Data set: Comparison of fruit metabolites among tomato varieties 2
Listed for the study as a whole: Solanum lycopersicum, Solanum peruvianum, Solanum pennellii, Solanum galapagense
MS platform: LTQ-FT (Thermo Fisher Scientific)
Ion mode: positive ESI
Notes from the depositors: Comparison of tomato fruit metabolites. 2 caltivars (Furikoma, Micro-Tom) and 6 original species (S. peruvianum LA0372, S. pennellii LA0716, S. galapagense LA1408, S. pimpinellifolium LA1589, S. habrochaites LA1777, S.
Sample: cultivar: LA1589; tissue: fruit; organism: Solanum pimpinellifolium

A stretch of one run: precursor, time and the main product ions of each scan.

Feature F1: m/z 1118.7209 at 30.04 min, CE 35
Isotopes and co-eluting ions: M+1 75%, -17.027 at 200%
ABUNDANT (over 20%) | 794.2903, 956.3308
LESS ABUNDANT (5 to 20%) | 671.5020, 705.3016, 764.4633, 775.6255, 792.3969, 793.4169, 827.6017, 884.7094, 901.5220, 937.6073
LOW ABUNDANCE (up to 5%) | 500.2282, 652.6652, 703.6462, 776.2321, 818.6882, 902.4330, 933.7264, 980.3613, 1005.7729, 1074.4996

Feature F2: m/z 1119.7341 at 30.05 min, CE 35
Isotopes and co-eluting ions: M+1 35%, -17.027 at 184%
ABUNDANT (over 20%) | 795.4019, 957.2307, 1101.4668
LESS ABUNDANT (5 to 20%) | 578.3442, 674.5469, 759.5281, 793.8005, 821.8743, 868.3192, 882.3702, 957.8770, 1075.6791
LOW ABUNDANCE (up to 5%) | 472.6929, 760.6597, 776.5967, 804.3264, 873.2335, 902.4751, 998.2050, 1065.4855

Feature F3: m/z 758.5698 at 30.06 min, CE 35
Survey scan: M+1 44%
ABUNDANT (over 20%) | 578.3860, 596.3600
LESS ABUNDANT (5 to 20%) | 475.2671, 496.5914, 504.3986, 592.9267, 740.2428
LOW ABUNDANCE (up to 5%) | 447.2070, 478.5524, 516.7552, 642.1670, 655.3189, 667.1923, 668.4296, 688.4223, 696.3690, 698.2243, 704.2560, 708.5461, 736.7595, 741.2449

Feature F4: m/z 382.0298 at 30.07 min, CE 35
ABUNDANT (over 20%) | 313.9573

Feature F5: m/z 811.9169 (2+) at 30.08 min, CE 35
ABUNDANT (over 20%) | 680.5652, 737.1063, 737.9708, 788.9746
LESS ABUNDANT (5 to 20%) | 666.6321, 681.4176, 723.3835, 728.7047, 794.0917, 1067.5270, 1165.6477, 1166.5090, 1222.5858, 1223.5645
LOW ABUNDANCE (up to 5%) | 722.7607, 724.0096, 802.4183, 996.4600, 1065.4888, 1066.4584, 1164.4987, 1167.5469

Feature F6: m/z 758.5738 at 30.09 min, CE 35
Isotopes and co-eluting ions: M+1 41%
ABUNDANT (over 20%) | 596.4230
LESS ABUNDANT (5 to 20%) | 383.2172, 496.3622, 502.7166, 540.8183, 578.3527, 595.7211, 740.2621
LOW ABUNDANCE (up to 5%) | 325.2595, 478.4259, 499.6772, 534.5526, 550.4219, 558.6378, 577.4656, 607.2244, 610.5914, 618.6029, 654.3796, 682.1360, 713.8740, 730.1748

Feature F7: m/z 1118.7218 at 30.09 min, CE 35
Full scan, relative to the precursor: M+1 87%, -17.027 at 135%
ABUNDANT (over 20%) | 639.3223, 755.9068, 792.1301, 793.2508, 794.2728, 797.4083, 938.3600, 944.2725, 954.3538, 956.4508, 988.4148
LESS ABUNDANT (5 to 20%) | 614.5674, 654.0993, 679.3391, 742.7301, 799.4371, 863.4841, 902.4283, 920.3646, 955.5354, 1041.9531, 1100.3708

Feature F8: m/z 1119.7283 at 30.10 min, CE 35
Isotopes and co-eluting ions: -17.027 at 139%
ABUNDANT (over 20%) | 704.4677, 735.1372, 795.5772, 823.5308, 939.0284, 948.9901, 956.1913, 957.5686
LESS ABUNDANT (5 to 20%) | 628.7231, 679.6346, 700.3729, 821.8927, 879.5988, 1013.9913, 1084.8932, 1101.5546
LOW ABUNDANCE (up to 5%) | 656.4895

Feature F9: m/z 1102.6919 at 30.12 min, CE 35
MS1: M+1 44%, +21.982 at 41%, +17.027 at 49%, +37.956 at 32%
ABUNDANT (over 20%) | 486.3046, 648.3319, 665.1915, 666.2343, 1044.3939, 1084.5652
LESS ABUNDANT (5 to 20%) | 339.0909, 485.3094, 504.7677, 607.3571, 608.3623, 647.2804, 746.2312, 835.3566, 892.3855, 893.3922, 971.5300, 989.3732
LOW ABUNDANCE (up to 5%) | 340.3325, 778.2050, 891.3054, 1074.6564

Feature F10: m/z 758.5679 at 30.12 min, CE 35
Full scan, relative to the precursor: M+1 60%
ABUNDANT (over 20%) | 578.1795, 596.3678
LESS ABUNDANT (5 to 20%) | 496.2569, 502.3444
LOW ABUNDANCE (up to 5%) | 265.1081, 281.1411, 448.8019, 478.3478, 503.1362, 547.6687, 570.4211, 669.5745, 699.0834, 713.5153, 739.8843, 740.5637, 748.4215

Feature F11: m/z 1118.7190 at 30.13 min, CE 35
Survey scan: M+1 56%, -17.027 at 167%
ABUNDANT (over 20%) | 701.2439, 775.8702, 794.4169, 820.5946, 938.5121, 956.0369, 956.6849
LESS ABUNDANT (5 to 20%) | 655.5530, 666.8574, 679.2883, 776.7410, 781.8757, 806.7792, 837.6703, 884.5171, 992.4526
LOW ABUNDANCE (up to 5%) | 586.4884, 920.2799

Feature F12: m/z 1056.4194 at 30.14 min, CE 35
ABUNDANT (over 20%) | 486.3988, 499.2466, 732.3298, 826.5864, 965.2253, 984.4526, 1037.5945, 1038.2037, 1039.6729

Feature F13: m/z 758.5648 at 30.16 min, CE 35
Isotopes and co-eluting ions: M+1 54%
ABUNDANT (over 20%) | 578.2673, 596.2836, 740.3043
LESS ABUNDANT (5 to 20%) | 496.0139, 502.5509, 727.4412, 736.4821
LOW ABUNDANCE (up to 5%) | 281.1770, 341.1212, 475.3452, 478.1924, 499.3474, 560.7364, 604.8912, 610.0749, 617.3255, 631.3760, 646.1625, 660.1756, 678.4299, 695.3666, 699.4545

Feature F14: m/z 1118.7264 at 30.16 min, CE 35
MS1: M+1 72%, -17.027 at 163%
ABUNDANT (over 20%) | 357.1341, 395.3550, 539.2305, 548.2637, 619.5128, 656.0253, 776.6814, 829.1683, 884.4950, 920.1692, 955.4353, 956.4308, 1072.6301, 1082.2721, 1100.2417
LESS ABUNDANT (5 to 20%) | 374.2229, 591.4639, 599.2889, 637.3794, 794.5000, 805.3492, 1075.3936

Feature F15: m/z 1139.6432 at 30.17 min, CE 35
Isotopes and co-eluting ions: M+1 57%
ABUNDANT (over 20%) | 1081.5331, 1121.5505
LOW ABUNDANCE (up to 5%) | 1010.4089, 1053.6021, 1082.5942, 1111.6394

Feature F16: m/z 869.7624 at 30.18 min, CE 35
ABUNDANT (over 20%) | 283.3393, 557.4396, 605.8917, 671.5096, 690.5962, 714.9894, 731.7421, 783.2264, 828.3969, 837.8940, 851.2036, 852.1818
LESS ABUNDANT (5 to 20%) | 423.9781, 505.3120, 705.2922, 751.2990, 759.1456, 771.7804, 790.8792, 797.6747, 811.7028, 825.3831

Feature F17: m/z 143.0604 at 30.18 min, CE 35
ABUNDANT (over 20%) | 125.0003
LESS ABUNDANT (5 to 20%) | 97.1016, 102.0522
LOW ABUNDANCE (up to 5%) | 71.0505, 107.1375, 115.0451, 134.1669

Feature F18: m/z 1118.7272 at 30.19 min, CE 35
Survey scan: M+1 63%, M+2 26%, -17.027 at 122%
ABUNDANT (over 20%) | 625.8938, 671.5625, 763.5555, 794.5383, 956.2576, 1074.5554
LESS ABUNDANT (5 to 20%) | 340.1430, 483.3597, 491.3107, 557.5046, 607.2956, 637.4895, 655.4153, 776.3041, 825.1383, 867.3036, 928.5227, 1038.6753, 1072.4353

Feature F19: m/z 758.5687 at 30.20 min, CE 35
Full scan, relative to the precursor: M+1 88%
ABUNDANT (over 20%) | 578.5508, 596.3243, 740.2413
LESS ABUNDANT (5 to 20%) | 281.1949, 327.0381, 429.8865, 496.4327, 502.1738, 503.0499, 517.5996, 550.5145, 597.6149, 601.3922, 618.1823, 620.5284, 645.6562, 676.7838, 685.2531, 714.0455, 719.9256, 722.1533, 741.5565

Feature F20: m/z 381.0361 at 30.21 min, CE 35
ABUNDANT (over 20%) | 311.9901, 312.9979

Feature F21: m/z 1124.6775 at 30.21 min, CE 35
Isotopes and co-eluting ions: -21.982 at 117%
ABUNDANT (over 20%) | 1065.7885, 1066.6399, 1106.6455
LESS ABUNDANT (5 to 20%) | 995.5637, 1105.8335
LOW ABUNDANCE (up to 5%) | 864.6080, 994.6611, 1038.5815, 1067.6365, 1096.5862

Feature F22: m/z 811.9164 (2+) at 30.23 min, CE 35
ABUNDANT (over 20%) | 680.2939, 681.0222, 737.1617, 788.9528
LESS ABUNDANT (5 to 20%) | 666.5972, 723.4975, 738.0129, 794.1068, 1164.5042, 1165.5325, 1166.5342, 1223.6074
LOW ABUNDANCE (up to 5%) | 667.5594, 722.7594, 728.2418, 728.9880, 802.6407, 1066.5059, 1067.4950, 1167.5276, 1221.4352, 1222.5059

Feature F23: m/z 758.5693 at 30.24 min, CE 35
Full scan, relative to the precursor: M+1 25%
ABUNDANT (over 20%) | 496.2139, 578.4086, 596.1735
LESS ABUNDANT (5 to 20%) | 281.1762, 349.0024, 414.7696, 428.8489, 431.8763, 459.1578, 502.4169, 563.0266, 570.3952, 573.1115, 575.9068, 617.3908, 693.8516, 740.5219
LOW ABUNDANCE (up to 5%) | 266.1841, 393.3010, 503.2880, 559.4654, 724.4432

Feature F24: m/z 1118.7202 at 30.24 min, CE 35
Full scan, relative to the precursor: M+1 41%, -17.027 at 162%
ABUNDANT (over 20%) | 499.2572, 671.4169, 682.5930, 708.2410, 750.0956, 799.0059, 901.7223, 956.0757, 956.9156, 1090.0352, 1100.4218
LESS ABUNDANT (5 to 20%) | 557.3418, 589.5324, 600.2894, 664.5227, 801.5659, 955.3491, 1029.4280, 1045.5901, 1068.2661, 1082.2168

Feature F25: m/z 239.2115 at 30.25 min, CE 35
ABUNDANT (over 20%) | 109.0483, 133.1246, 162.8917, 167.1883, 203.0733, 209.1866, 211.2365, 221.1411
LESS ABUNDANT (5 to 20%) | 89.1198, 101.0066, 120.9778, 151.0203, 157.1013, 174.9627, 194.1289, 195.1846, 197.1353, 198.1938, 201.9479, 210.1350, 221.9725, 229.8644

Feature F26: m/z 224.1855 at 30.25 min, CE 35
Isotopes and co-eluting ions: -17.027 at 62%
ABUNDANT (over 20%) | 183.1201, 207.2183, 208.1425
LESS ABUNDANT (5 to 20%) | 159.0258, 161.0375, 178.1763, 188.9389, 195.0573, 196.1470, 197.0011, 199.0122, 209.9992
LOW ABUNDANCE (up to 5%) | 137.9461, 150.1273, 153.2005, 189.8180, 191.1098, 193.0194, 203.8001

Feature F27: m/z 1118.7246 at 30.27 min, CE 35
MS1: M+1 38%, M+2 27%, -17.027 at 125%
ABUNDANT (over 20%) | 794.4591, 920.3715, 938.5341, 955.4303, 964.4407, 1028.9661, 1084.1345
LESS ABUNDANT (5 to 20%) | 485.3668, 557.2921, 671.3762, 688.5246, 704.9579, 797.7828, 956.2117, 1100.5486
LOW ABUNDANCE (up to 5%) | 829.2689

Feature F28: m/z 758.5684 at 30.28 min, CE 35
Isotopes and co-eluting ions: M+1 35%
ABUNDANT (over 20%) | 281.0022, 422.6875, 458.9462, 478.0285, 496.3270, 502.3932, 560.4272, 575.7181, 596.1970, 610.0541, 674.3045, 722.0200, 738.1211, 740.0889, 740.6919, 741.6203
LESS ABUNDANT (5 to 20%) | 418.8942, 422.0430, 498.1518, 578.2050, 582.1701, 726.3066

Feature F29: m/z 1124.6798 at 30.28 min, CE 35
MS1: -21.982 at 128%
ABUNDANT (over 20%) | 1066.6089, 1106.6553
LESS ABUNDANT (5 to 20%) | 995.6536, 1065.7427
LOW ABUNDANCE (up to 5%) | 864.5444, 994.7963, 1038.6458, 1067.6854, 1096.6199, 1105.8878

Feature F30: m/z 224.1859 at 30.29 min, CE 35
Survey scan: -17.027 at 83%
ABUNDANT (over 20%) | 182.9664, 207.1041, 208.1583
LESS ABUNDANT (5 to 20%) | 178.2017, 193.0674, 197.0270, 206.2076
LOW ABUNDANCE (up to 5%) | 196.1610, 200.8083, 210.0003, 215.2556

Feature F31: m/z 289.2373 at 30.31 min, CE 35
ABUNDANT (over 20%) | 111.0086, 162.9827, 174.9628, 177.0475, 225.0385, 247.1118, 253.1826, 271.0660, 280.2900, 281.7746
LESS ABUNDANT (5 to 20%) | 113.1180, 145.1763, 168.8893, 172.0822, 204.9942, 217.0494, 231.2739, 243.1210, 261.2916, 270.1201, 271.8347, 274.0002

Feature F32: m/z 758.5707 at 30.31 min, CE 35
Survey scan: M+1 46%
ABUNDANT (over 20%) | 496.3105, 596.2167, 740.3021
LESS ABUNDANT (5 to 20%) | 281.1357, 311.3226, 401.9741, 442.0095, 478.2210, 502.4484, 503.1335, 516.2864, 520.4941, 570.6844, 575.5215, 578.0816, 597.4870, 612.3882, 616.3239, 629.2346, 680.4510, 686.3130, 692.3443

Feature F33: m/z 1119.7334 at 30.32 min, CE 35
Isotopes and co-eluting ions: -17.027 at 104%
ABUNDANT (over 20%) | 445.1030, 549.3083, 557.5809, 575.1343, 588.2223, 605.6049, 648.3392, 667.4111, 795.5851, 837.2310, 939.2367, 940.3658, 957.5054, 1005.3313, 1083.2668, 1087.4637, 1101.4131
LESS ABUNDANT (5 to 20%) | 427.3804, 686.4574, 700.4711, 962.2651

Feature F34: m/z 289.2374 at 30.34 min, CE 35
ABUNDANT (over 20%) | 111.0822, 163.2098, 175.0223, 176.8957, 271.0625
LESS ABUNDANT (5 to 20%) | 152.8841, 178.9009, 199.1503, 225.2278, 227.0107, 242.9640, 245.9822, 261.2479
LOW ABUNDANCE (up to 5%) | 125.9488, 147.0623, 218.0206, 221.2016, 223.1670, 228.0743, 255.0727

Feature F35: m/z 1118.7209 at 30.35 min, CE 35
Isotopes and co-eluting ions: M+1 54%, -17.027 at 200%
ABUNDANT (over 20%) | 607.4247, 655.5187, 705.2866, 781.3965, 794.2987, 920.4421, 956.1576, 1002.6429, 1057.1396
LESS ABUNDANT (5 to 20%) | 394.7932, 540.2511, 545.2936, 632.3733, 637.6162, 700.4459, 884.3281, 938.1278, 954.1294, 955.4269, 1001.7947, 1103.6821

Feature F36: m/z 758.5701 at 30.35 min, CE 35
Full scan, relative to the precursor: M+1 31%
ABUNDANT (over 20%) | 326.9753, 429.0393, 469.0710, 478.3723, 496.6763, 502.3186, 503.0478, 595.6845, 596.4988, 627.3458, 673.8668, 715.1763, 723.2355, 726.0352, 734.8314, 737.6411, 740.3558
LESS ABUNDANT (5 to 20%) | 443.3434, 491.5566, 558.5962, 605.7545, 722.5519

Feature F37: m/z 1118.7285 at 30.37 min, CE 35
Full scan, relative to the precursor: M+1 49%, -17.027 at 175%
ABUNDANT (over 20%) | 381.4050, 407.3011, 557.1373, 655.5189, 793.9177, 794.7556, 817.3715, 851.0642, 938.9246, 955.5918, 956.3074, 983.3588, 1077.1273, 1100.4437
LESS ABUNDANT (5 to 20%) | 395.2734, 447.4363, 543.2183, 668.3364, 676.3822, 776.4529, 791.9797, 832.4209

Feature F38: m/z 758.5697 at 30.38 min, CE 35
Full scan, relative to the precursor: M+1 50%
ABUNDANT (over 20%) | 281.2301, 478.2004, 496.2622, 502.3860, 547.4217, 559.6774, 578.3907, 596.1093, 596.8002, 604.8336, 652.1920, 660.3486, 701.2391, 740.4195
LESS ABUNDANT (5 to 20%) | 340.8719, 372.2363, 429.0952, 526.4402, 583.4208, 642.3853, 644.6367, 695.3777

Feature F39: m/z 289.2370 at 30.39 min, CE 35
ABUNDANT (over 20%) | 110.9477, 152.9702, 175.0585, 177.1493, 225.2189, 232.9586, 243.1479, 271.1730
LESS ABUNDANT (5 to 20%) | 167.1555, 169.1238, 188.1876, 209.1998, 217.1897, 241.0814, 261.1072, 268.9523, 274.0722, 280.6899
LOW ABUNDANCE (up to 5%) | 112.1058, 133.0168, 144.9099, 195.0902

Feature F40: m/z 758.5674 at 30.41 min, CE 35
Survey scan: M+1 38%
ABUNDANT (over 20%) | 281.2315, 425.2742, 475.8671, 478.0856, 496.2786, 575.5566, 581.5892, 596.3403, 618.3524, 698.5578, 722.5734, 739.3781
LESS ABUNDANT (5 to 20%) | 265.1405, 443.3094, 493.1352, 502.0452, 561.4810, 566.2529, 612.1868, 687.0745, 692.3951, 733.1816

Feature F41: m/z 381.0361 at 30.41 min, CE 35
ABUNDANT (over 20%) | 311.9779, 312.9518

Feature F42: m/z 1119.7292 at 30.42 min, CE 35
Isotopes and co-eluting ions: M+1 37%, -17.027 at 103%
ABUNDANT (over 20%) | 480.8038, 564.1583, 566.0099, 619.5668, 793.5454, 794.6395, 795.3589, 807.2780, 887.8002, 939.3270, 957.4370, 962.3051, 990.4395, 1003.2107, 1058.8928, 1065.5256
LESS ABUNDANT (5 to 20%) | 423.1990, 505.5091, 829.3159, 1019.7487

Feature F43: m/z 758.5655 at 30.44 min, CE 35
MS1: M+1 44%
ABUNDANT (over 20%) | 280.9921, 347.8819, 379.3391, 478.5538, 496.3020, 502.5078, 524.2242, 578.2324, 600.2070, 660.5637, 663.4732, 686.6840, 701.0653, 715.3629, 718.7148, 740.5090
LESS ABUNDANT (5 to 20%) | 374.0921, 388.8367, 440.6850, 450.2277, 560.3104, 653.2753

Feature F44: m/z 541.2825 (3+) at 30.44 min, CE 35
ABUNDANT (over 20%) | 736.5544
LESS ABUNDANT (5 to 20%) | 491.3389, 509.6537, 525.7603
LOW ABUNDANCE (up to 5%) | 497.9368, 582.8209, 680.0064

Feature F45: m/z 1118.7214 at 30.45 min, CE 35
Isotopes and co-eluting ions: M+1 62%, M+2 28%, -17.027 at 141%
ABUNDANT (over 20%) | 394.1295, 397.4281, 435.1867, 469.5266, 515.5880, 557.1329, 637.3477, 655.4097, 677.1418, 714.5117, 722.0743, 738.2130, 775.4339, 794.3010, 808.4868, 884.3037, 938.3741, 956.1215, 959.5507
LESS ABUNDANT (5 to 20%) | 479.4874, 776.1318, 781.5817

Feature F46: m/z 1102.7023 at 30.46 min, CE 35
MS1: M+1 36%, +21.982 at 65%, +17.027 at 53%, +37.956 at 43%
ABUNDANT (over 20%) | 647.4548, 648.3087, 665.2012, 666.2909, 1084.4934
LESS ABUNDANT (5 to 20%) | 485.2597, 486.3290, 607.2886, 608.3764, 892.4159, 893.4932, 971.6593, 989.5640, 1043.9108, 1044.5994
LOW ABUNDANCE (up to 5%) | 339.3090, 340.1712, 487.3516, 536.3381, 632.2416, 971.0338, 988.6504

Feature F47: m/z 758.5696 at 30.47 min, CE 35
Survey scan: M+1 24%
ABUNDANT (over 20%) | 362.0141, 478.4899, 502.3577, 503.3465, 546.2492, 596.3618, 660.0652, 696.9269, 700.4042, 740.2153
LESS ABUNDANT (5 to 20%) | 323.1912, 327.4045, 367.2227, 375.0107, 384.1843, 566.4114, 567.2289, 572.1803, 574.2541, 619.0793, 670.3020, 730.1799

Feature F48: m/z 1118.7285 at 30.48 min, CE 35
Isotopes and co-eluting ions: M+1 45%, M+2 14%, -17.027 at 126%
ABUNDANT (over 20%) | 431.3606, 817.2494, 821.4683, 827.3118, 956.3114, 1053.9169, 1074.4469, 1100.6196
LESS ABUNDANT (5 to 20%) | 557.1941, 566.1163, 612.7507, 737.8868, 776.4391, 794.7895, 823.1854, 919.9778, 1055.5242

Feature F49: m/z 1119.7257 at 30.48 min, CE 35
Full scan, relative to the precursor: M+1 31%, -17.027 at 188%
ABUNDANT (over 20%) | 394.2558, 497.4452, 567.4160, 592.9448, 656.6806, 666.0601, 761.2239, 792.2996, 795.5634, 957.6572, 1005.0194, 1021.1305, 1055.4138, 1062.2574, 1083.2566, 1101.3325
LESS ABUNDANT (5 to 20%) | 577.0825, 638.7533, 828.2952, 868.4515, 939.2163, 1092.6877

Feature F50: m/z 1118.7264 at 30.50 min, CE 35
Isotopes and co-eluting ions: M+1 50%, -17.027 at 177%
ABUNDANT (over 20%) | 335.1757, 477.3482, 557.4001, 655.1917, 665.5758, 673.2832, 694.2802, 776.2585, 938.3612, 956.3490, 979.4661, 1100.2434
LESS ABUNDANT (5 to 20%) | 421.2832, 465.7725, 588.5109, 619.7448, 689.3978

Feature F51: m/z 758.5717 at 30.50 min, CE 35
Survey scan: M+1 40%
ABUNDANT (over 20%) | 478.2564, 496.2380, 541.3417, 578.3350, 596.5157, 602.2145, 671.4030, 740.1409
LESS ABUNDANT (5 to 20%) | 262.9208, 281.1531, 502.1444, 514.1883, 570.3076, 582.4589, 615.4333, 616.5056, 634.2782, 658.5582, 659.6081, 660.3322, 711.0013, 721.6531

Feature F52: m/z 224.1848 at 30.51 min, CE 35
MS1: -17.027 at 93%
ABUNDANT (over 20%) | 183.0881, 207.2534, 208.2086
LESS ABUNDANT (5 to 20%) | 167.9932, 178.1758, 196.8168, 206.2229, 210.0244
LOW ABUNDANCE (up to 5%) | 113.9093, 161.0894, 162.0794, 187.1562, 188.0829, 200.9103

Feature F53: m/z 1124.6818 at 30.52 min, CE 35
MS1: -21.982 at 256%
ABUNDANT (over 20%) | 1065.5599, 1066.5571, 1106.6232
LESS ABUNDANT (5 to 20%) | 995.6069, 1105.6885
LOW ABUNDANCE (up to 5%) | 994.5986, 1038.7241, 1067.6060, 1096.6934

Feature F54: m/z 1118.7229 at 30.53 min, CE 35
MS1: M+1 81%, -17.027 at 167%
ABUNDANT (over 20%) | 528.3110, 557.3220, 671.4896, 705.5056, 775.6492, 776.3193, 784.7422, 794.1263, 799.3033, 928.2500, 938.4211, 956.0526, 979.2991, 1036.8257, 1082.5776
LESS ABUNDANT (5 to 20%) | 619.6246, 667.2001, 687.4733, 956.7406, 1056.4790

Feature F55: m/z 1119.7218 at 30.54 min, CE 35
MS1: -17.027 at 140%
ABUNDANT (over 20%) | 795.3459, 939.1718, 957.3531, 1042.1025
LESS ABUNDANT (5 to 20%) | 460.4641, 485.6950, 557.3037, 684.3807, 688.3630, 819.0132, 910.5548, 990.4395, 1100.0837

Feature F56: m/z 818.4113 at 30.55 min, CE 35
ABUNDANT (over 20%) | 680.0269, 736.3317, 778.0255, 786.5926, 800.9545
LESS ABUNDANT (5 to 20%) | 472.3425, 642.3270, 665.7987, 666.4009, 722.6187, 736.9937, 744.3700, 745.0774, 808.2918
LOW ABUNDANCE (up to 5%) | 308.2058, 455.2106, 687.7054, 727.7038, 730.4914, 764.1601, 796.1626, 809.7627

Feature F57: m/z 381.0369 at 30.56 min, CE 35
ABUNDANT (over 20%) | 311.9890, 312.9760

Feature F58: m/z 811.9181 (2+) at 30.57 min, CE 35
ABUNDANT (over 20%) | 680.6088, 736.6442, 737.4641
LESS ABUNDANT (5 to 20%) | 666.5703, 681.4084, 723.3517, 789.0933, 794.6486, 1067.4492, 1165.4534, 1166.4929, 1223.5543
LOW ABUNDANCE (up to 5%) | 308.2323, 724.1268, 728.2665, 729.1528, 793.7449, 802.4507, 996.5577, 1066.4412, 1164.4392, 1222.6318

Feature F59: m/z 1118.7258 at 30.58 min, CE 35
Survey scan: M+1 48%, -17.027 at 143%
ABUNDANT (over 20%) | 361.1262, 392.9128, 557.5067, 619.4126, 637.4182, 655.4658, 789.2868, 793.2588, 794.3331, 800.5331, 869.5450, 920.5084, 956.0885, 956.8022, 978.6119, 1058.4591, 1082.5464
LESS ABUNDANT (5 to 20%) | 682.3853, 736.6154, 761.8557, 833.9940, 1073.3998

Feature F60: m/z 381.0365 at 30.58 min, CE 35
ABUNDANT (over 20%) | 311.9816, 312.9361
